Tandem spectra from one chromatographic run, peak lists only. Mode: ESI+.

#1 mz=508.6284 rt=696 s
abundant, above 50% of base peak	256.260 506.569 284.293
less abundant, 15-50%	177.026 256.303 268.301 413.267 285.293 327.216 466.495 484.271 254.280 440.127 492.533 505.022 505.337 506.361 217.078 340.355 343.199 441.159 469.370 505.573 209.118 381.241 493.550 242.276 257.262

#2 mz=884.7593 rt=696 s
abundant, above 50% of base peak	609.273 591.260
less abundant, 15-50%	592.264 559.236 610.270 549.249 608.258 590.248 550.250 606.269 531.234 611.277 551.279 487.224 573.250 605.272 374.164 881.590 536.241
low abundance, below 15%	583.239 532.242 869.557 882.771 712.479 828.579 391.218 807.564 870.543

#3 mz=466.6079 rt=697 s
abundant, above 50% of base peak	464.521 295.135 265.970 435.231 447.447 270.313 464.323 338.163 379.100 449.381 435.194 464.375 329.185 463.290 226.946
less abundant, 15-50%	464.421

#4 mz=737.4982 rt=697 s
abundant, above 50% of base peak	735.377
less abundant, 15-50%	479.136 494.563 158.962 481.138 735.491 262.249
low abundance, below 15%	226.951 430.913 362.916 522.599 733.974 495.579 211.135 146.114 298.990 494.285 167.013 280.264 138.061 219.097 243.128 696.992 613.296 691.450 221.122 277.140 462.905

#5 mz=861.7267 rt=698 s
abundant, above 50% of base peak	583.289
less abundant, 15-50%	582.282 584.295 567.256
low abundance, below 15%	587.229 535.229 585.298 568.261 495.239 552.264 551.265 430.909 536.238 496.238 830.549 859.543 829.556 509.254 537.237 793.579 510.262 523.689 534.220 550.255 831.548 566.254 826.706 427.762

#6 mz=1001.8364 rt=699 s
abundant, above 50% of base peak	494.569 226.951 463.342 362.923
less abundant, 15-50%	939.603 999.624 486.349 495.569 339.192 489.386 566.890 999.730 369.161 406.190 750.449 873.608 838.581 961.557 885.560 355.188 377.308 386.912 425.226 599.477 867.015 494.453 835.598 386.748

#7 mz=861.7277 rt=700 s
abundant, above 50% of base peak	583.425 582.413
less abundant, 15-50%	584.425
low abundance, below 15%	535.353 585.430 829.743 567.386 551.385 536.362 859.768 859.728 568.394 227.008 385.387 587.354 464.318 537.377 495.348 494.682 552.392 517.352 582.520 666.825 475.314 263.184 295.004 832.765 534.354

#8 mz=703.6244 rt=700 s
abundant, above 50% of base peak	431.010 227.002 591.514
less abundant, 15-50%	567.013 363.005 701.596 159.000 636.565 699.646 592.528 669.646 700.649 299.185 701.671
low abundance, below 15%	494.669 313.304 553.076 682.613 439.309 283.181 672.552 371.252 281.195 522.306 228.005 296.009 430.432 479.364

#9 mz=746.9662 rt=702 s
abundant, above 50% of base peak	709.542
less abundant, 15-50%	710.544
low abundance, below 15%	711.540 745.009 693.509

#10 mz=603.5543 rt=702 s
abundant, above 50% of base peak	226.944 601.472 294.930 266.941 600.401 490.440 600.453 200.956 291.191 269.868 559.319 520.584 601.282 601.414 601.238 135.048 327.225
less abundant, 15-50%	417.360 593.350 362.928 396.257 315.209 347.315 469.920 599.888 601.554 149.144 217.119

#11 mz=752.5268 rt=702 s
abundant, above 50% of base peak	709.382 710.384 711.379
less abundant, 15-50%	712.382 749.518
low abundance, below 15%	750.520 694.352 750.404 693.341 713.382 226.952 752.530 495.283 496.296 711.300 712.509 497.139 714.385 653.316 655.908 495.235 581.408

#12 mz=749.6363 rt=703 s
abundant, above 50% of base peak	709.379 710.387 711.380
less abundant, 15-50%	712.380
low abundance, below 15%	746.847 747.849 495.292 693.363 695.348 694.346

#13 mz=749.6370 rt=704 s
abundant, above 50% of base peak	709.542 711.541
less abundant, 15-50%	710.546 747.018 712.548
low abundance, below 15%	495.400 748.018 693.508 695.505 713.541 441.397 694.511

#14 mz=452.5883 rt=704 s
abundant, above 50% of base peak	449.370 254.822 311.735 259.077 381.271 413.357 404.252 317.082 266.205 188.073 415.457 435.323 385.388
less abundant, 15-50%	449.452

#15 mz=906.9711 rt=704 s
abundant, above 50% of base peak	631.398 227.001
less abundant, 15-50%	555.357 538.352 613.386 771.019 431.010 611.424 632.402 363.011 839.796 537.351 905.331 606.421 635.021 903.793 503.355 581.355 614.394 588.400 904.769
low abundance, below 15%	633.399 495.683 647.574 295.002 626.413 147.015 569.380

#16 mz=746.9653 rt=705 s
abundant, above 50% of base peak	709.543 710.546
less abundant, 15-50%	711.542
low abundance, below 15%	495.402 744.746 694.524 494.677 745.003 619.563 653.453 693.509 419.242 130.911 711.630

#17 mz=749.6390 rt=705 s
abundant, above 50% of base peak	709.702
less abundant, 15-50%	711.704 710.705 747.189 712.710
low abundance, below 15%	693.665 495.515 653.610 496.516 747.914 747.867 227.054 494.788 508.803 694.673 695.661 713.711 637.579 363.091 696.663 746.793 697.678

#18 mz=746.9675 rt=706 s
abundant, above 50% of base peak	709.702
less abundant, 15-50%	710.707
low abundance, below 15%	711.703 745.170 495.521 217.024 659.827 494.788 227.059 694.670 496.529 495.792 693.659 695.645 497.515 381.369 712.206 675.828 372.331 282.278 584.143

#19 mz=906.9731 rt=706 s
abundant, above 50% of base peak	631.543 431.106 632.544 227.051
less abundant, 15-50%	902.991 904.995 363.088 837.853 613.519 625.573 771.200 607.548 537.470 587.500 495.780 614.528 556.479 839.965 555.585 903.979 521.479 581.474 606.545 635.163 499.121 624.576 644.821 866.921

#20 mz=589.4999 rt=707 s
abundant, above 50% of base peak	311.250
less abundant, 15-50%	587.675 587.814 525.521 421.479 244.052 554.640 351.409 457.525 217.017 553.632 184.968 554.101 586.617 554.790 570.155 555.151 234.264 357.337 464.727 521.670 586.848 206.124 241.893 518.615 586.757 264.200 310.272

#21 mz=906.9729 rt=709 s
abundant, above 50% of base peak	631.536 537.469 903.998 227.051 632.541
less abundant, 15-50%	635.166 538.471 581.481 703.181 363.088 902.995 904.988 555.488 587.494 837.856 865.902 624.581 159.036 586.520 585.537 623.564 625.559 539.499 884.985 567.143 582.470 628.534 500.480

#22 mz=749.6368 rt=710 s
abundant, above 50% of base peak	709.540 710.541
less abundant, 15-50%	711.538 747.010 748.019 712.541 495.401
low abundance, below 15%	747.672 496.398 709.677 694.511 226.998 243.145 145.138 435.350 747.156 748.114 472.253 159.000 453.423 584.003 611.119 159.109 626.068 717.687 401.322 661.535 695.436

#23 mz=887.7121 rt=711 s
abundant, above 50% of base peak	609.270 591.259 549.245 610.272
less abundant, 15-50%	592.262 869.557 559.232 532.237 608.265 884.622 531.237 611.272
low abundance, below 15%	870.567 560.241 550.255 885.633 824.578 515.242 548.244 504.247 885.582 459.217 533.244 534.235 579.269 885.540 494.567 610.331

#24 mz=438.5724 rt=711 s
abundant, above 50% of base peak	204.958 336.314 371.165 201.978 369.165 227.138 242.275 372.165 215.258 226.941 436.374 301.172

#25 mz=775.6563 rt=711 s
abundant, above 50% of base peak	773.555 494.563 453.138 158.965 495.282 500.904 430.912 193.121 226.945 311.258 523.366 772.481 351.223 389.225 521.306 709.451 434.356 593.339 335.220 354.895 514.390 575.119 486.147 157.099 407.330
less abundant, 15-50%	245.224 739.509 523.293

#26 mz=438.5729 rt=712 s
abundant, above 50% of base peak	436.218 371.164 406.214 400.240 285.811 171.067 396.419 398.983 207.963 371.816 394.129 435.302 436.286 176.072 214.252 226.954 232.031 410.219 307.316
less abundant, 15-50%	433.900 401.463 436.482 227.089 337.249 344.269 436.359 242.280

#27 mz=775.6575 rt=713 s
abundant, above 50% of base peak	495.288
less abundant, 15-50%	521.309 773.866 337.269 496.291 226.959 772.489 522.308 362.925 219.174 236.149 254.033 494.562 228.960 715.374 773.549 485.371 227.958 746.980 301.252 350.381 519.422 712.449 754.521 158.963 568.889 317.218 190.030

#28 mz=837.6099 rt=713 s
abundant, above 50% of base peak	226.949
less abundant, 15-50%	566.890 702.865 565.248 583.247 834.601 362.923 503.242 158.961 835.010 430.908 634.875 270.981 498.903 177.138 709.435
low abundance, below 15%	703.863 775.523 329.030 568.419 625.415 353.262 560.439 582.239 292.947 386.083 176.138 299.192

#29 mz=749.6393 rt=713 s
abundant, above 50% of base peak	709.378 746.846
less abundant, 15-50%	710.382 747.853 711.375 712.379
low abundance, below 15%	253.067 495.296 493.281 495.560 687.931 430.897 686.447 101.024 747.575 373.195 112.011 695.349 311.257 631.386 158.960 619.427 331.155 119.934 655.529 745.565 631.886 339.137

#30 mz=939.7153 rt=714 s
abundant, above 50% of base peak	537.223 937.582 538.229 613.243 629.235 659.278 226.949
less abundant, 15-50%	630.238 539.230 614.239 573.241 661.270 557.231 574.252 935.653 515.235 615.252 522.592 557.264
low abundance, below 15%	514.239 430.914 540.233 937.863 664.457 503.243 775.540 439.530 567.236

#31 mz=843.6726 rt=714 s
abundant, above 50% of base peak	775.532 565.243 776.534
less abundant, 15-50%	503.244 504.245 566.248 521.256 495.290 839.495 226.951 200.950 564.255
low abundance, below 15%	491.214 567.261 777.535 376.979 494.574 164.898 797.509 709.438 425.266 522.628 160.966 393.291 362.930 805.999 237.222 841.708

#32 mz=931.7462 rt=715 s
abundant, above 50% of base peak	593.279 653.297 565.243
less abundant, 15-50%	537.226 654.302 594.280 607.251 521.249 566.291 503.245 613.244 606.235 566.254 799.545 655.300
low abundance, below 15%	608.264 567.289 477.259 659.282 885.548 801.561 567.256 535.459 587.235 547.225 863.487 844.547 564.222

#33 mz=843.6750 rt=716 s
abundant, above 50% of base peak	565.244 503.242
less abundant, 15-50%	775.530 566.249 521.252 776.541 504.250 226.953
low abundance, below 15%	839.584 227.952 567.260 243.935 491.203 567.886 813.548 807.000 776.612 777.544 840.496 617.122 675.179 363.939 583.262 839.480 430.917 502.915 503.549 365.904

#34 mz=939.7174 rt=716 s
abundant, above 50% of base peak	537.226 937.574 538.230
less abundant, 15-50%	629.239 613.243 659.282 630.244 573.248
low abundance, below 15%	539.231 226.950 661.261 514.230 515.242 660.290 430.914 614.246 574.254 582.250 586.229 559.235 525.223 558.227 631.259 570.214 615.249 498.895 575.258 470.236

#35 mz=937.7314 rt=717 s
abundant, above 50% of base peak	537.225 538.228
less abundant, 15-50%	659.287 613.244 629.235 614.243 660.285 226.949 933.600 630.242
low abundance, below 15%	631.251 539.231 661.271 362.919 615.247 552.197 585.257 655.303 615.258 570.226 573.245 662.267 934.589 514.240 553.217 634.880 574.249 583.247

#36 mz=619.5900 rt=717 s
abundant, above 50% of base peak	363.248 617.422 263.164 617.466
less abundant, 15-50%	425.945 243.954 437.318 595.241 536.449 255.230 391.321 411.182 163.081 169.082 226.954 364.246 238.056 449.356 452.178 319.227 486.911 529.461 134.018 493.560 237.093 536.535 616.350 617.386

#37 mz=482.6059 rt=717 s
abundant, above 50% of base peak	480.513 480.545
low abundance, below 15%	254.280 258.278 256.118 355.259 464.513 255.286 420.345 226.954 228.231 453.203 142.949 214.118 344.136 347.173 479.397 230.237 441.130 480.735 256.300 422.187 452.098 297.334 366.947 376.404 462.490 205.200

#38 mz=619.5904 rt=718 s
abundant, above 50% of base peak	363.251 617.482 263.161 311.295
less abundant, 15-50%	324.349 93.070 477.332 279.185 127.110 226.969 511.554 573.449 487.244 307.151 617.424 171.124 338.357 363.774 556.384 582.899 617.139 207.103 341.295 471.451 583.106 616.444 522.572 617.335

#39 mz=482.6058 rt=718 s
abundant, above 50% of base peak	480.511
less abundant, 15-50%	256.259
low abundance, below 15%	464.510 456.253 419.956 247.243 474.484 424.303 479.382 365.416 480.360 172.110 252.260 254.282 226.249 349.111 355.258 279.115 302.257 226.951 255.292 270.276 460.266 465.511 471.118 296.331 183.190 437.384

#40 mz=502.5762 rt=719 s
abundant, above 50% of base peak	226.950 500.522 184.885 159.965
less abundant, 15-50%	417.216 499.354 302.243 445.256 351.316 228.953 291.141 459.361 153.049 165.118 182.993 479.992 226.070 434.957 287.199 301.175 181.119 389.841 434.160 461.338 500.456 500.375 227.953 362.924

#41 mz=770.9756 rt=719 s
abundant, above 50% of base peak	226.951 498.900 158.961 430.911
less abundant, 15-50%	497.306 519.288 634.868 566.884 703.456 768.502 187.163 767.643 147.077 492.556 535.471 131.964 203.053 573.359 185.042 491.280 502.931 137.127 767.414
low abundance, below 15%	227.956 291.189 319.227 495.562 522.605

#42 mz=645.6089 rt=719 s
abundant, above 50% of base peak	642.925 364.256 643.431 363.244 226.948
less abundant, 15-50%	643.392 641.964 144.086 582.390 158.965 261.142 361.217 411.073 450.199 200.087 187.097 575.128 641.864 643.713 371.156 376.237 611.926 236.080 275.853 541.349 642.422 642.475 644.084

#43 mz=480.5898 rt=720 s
abundant, above 50% of base peak	256.260
less abundant, 15-50%	477.355 240.263 464.519 271.315 478.371 416.977 242.285 270.286 310.102 478.280 229.236 254.173 160.126 165.164 167.072 258.282 286.303 441.314 228.233 254.220 346.077 303.199 311.133 227.242 351.249 413.247 408.873

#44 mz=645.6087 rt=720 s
abundant, above 50% of base peak	642.433 642.927 643.489 363.247 643.417 642.521 226.950
less abundant, 15-50%	643.927 643.600 416.425 517.360 371.152 397.248 263.156 516.394 521.319 559.502 641.960 203.102 403.203 360.182 421.279 233.108 207.169 291.152 155.063 338.346 373.187

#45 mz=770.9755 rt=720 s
abundant, above 50% of base peak	226.950
less abundant, 15-50%	362.927 498.898 430.910 495.291 634.874 158.962
low abundance, below 15%	702.881 698.995 632.541 295.244 573.483 239.238 497.309 524.295 313.272 333.935 653.889 265.959 294.158 416.222 440.323 500.890 573.216 255.167 636.403 337.263 237.069

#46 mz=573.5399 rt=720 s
abundant, above 50% of base peak	571.506 317.206 371.167 530.363 179.074 571.450 502.437 133.098 513.051 404.917 137.137 226.951 440.144 531.537 387.233 515.411 571.409 247.134 439.143 532.542 336.223 507.149 570.319 237.041 258.275 525.225 292.001 352.249

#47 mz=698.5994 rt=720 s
abundant, above 50% of base peak	226.951
less abundant, 15-50%	430.914 158.961 566.891
low abundance, below 15%	498.914 632.606 574.289 629.487 226.975 655.972 635.924 362.927 375.698 663.050 362.187 636.466 692.517 357.900 430.986 492.950 608.485 625.290 695.422 161.107 286.188 396.364 283.270 634.886

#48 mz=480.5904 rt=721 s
abundant, above 50% of base peak	228.231 256.259 408.861 464.517 254.282
less abundant, 15-50%	268.298 478.277 230.261 298.312 440.056 258.272 114.093 352.384 472.212 125.938 259.271 144.134 257.266 381.883 425.944 319.330 186.198 239.117 240.275 255.283 256.296 319.362 478.367

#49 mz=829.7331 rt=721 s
abundant, above 50% of base peak	226.953 301.224 788.865 825.479 211.126 761.523 825.565 218.923 408.226 503.240 731.441 709.456 146.120 268.963 763.531 277.200 394.251 551.282 557.287 610.898 635.438
less abundant, 15-50%	559.949 233.148 552.533 797.524 313.173 355.199 412.216

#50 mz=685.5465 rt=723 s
abundant, above 50% of base peak	683.438 327.225
less abundant, 15-50%	226.951 622.397 339.192 682.617 620.505 656.085 173.987

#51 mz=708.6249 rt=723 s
abundant, above 50% of base peak	495.265
less abundant, 15-50%	551.326 663.456 664.457 496.266 552.327 439.198
low abundance, below 15%	643.410 383.142 705.478 440.211 665.453 226.953 609.394 666.457 706.470 384.140 704.506 706.132 299.141 328.084 384.243 608.381 670.971 706.516 431.309 704.465 497.271

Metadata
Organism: Cyanobacteria
MS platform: maXis
Preparation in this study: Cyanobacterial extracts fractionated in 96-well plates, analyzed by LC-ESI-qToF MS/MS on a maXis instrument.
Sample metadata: method: LC-ESI-qToF MS/MS, maXis
Data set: Cyanobacteria
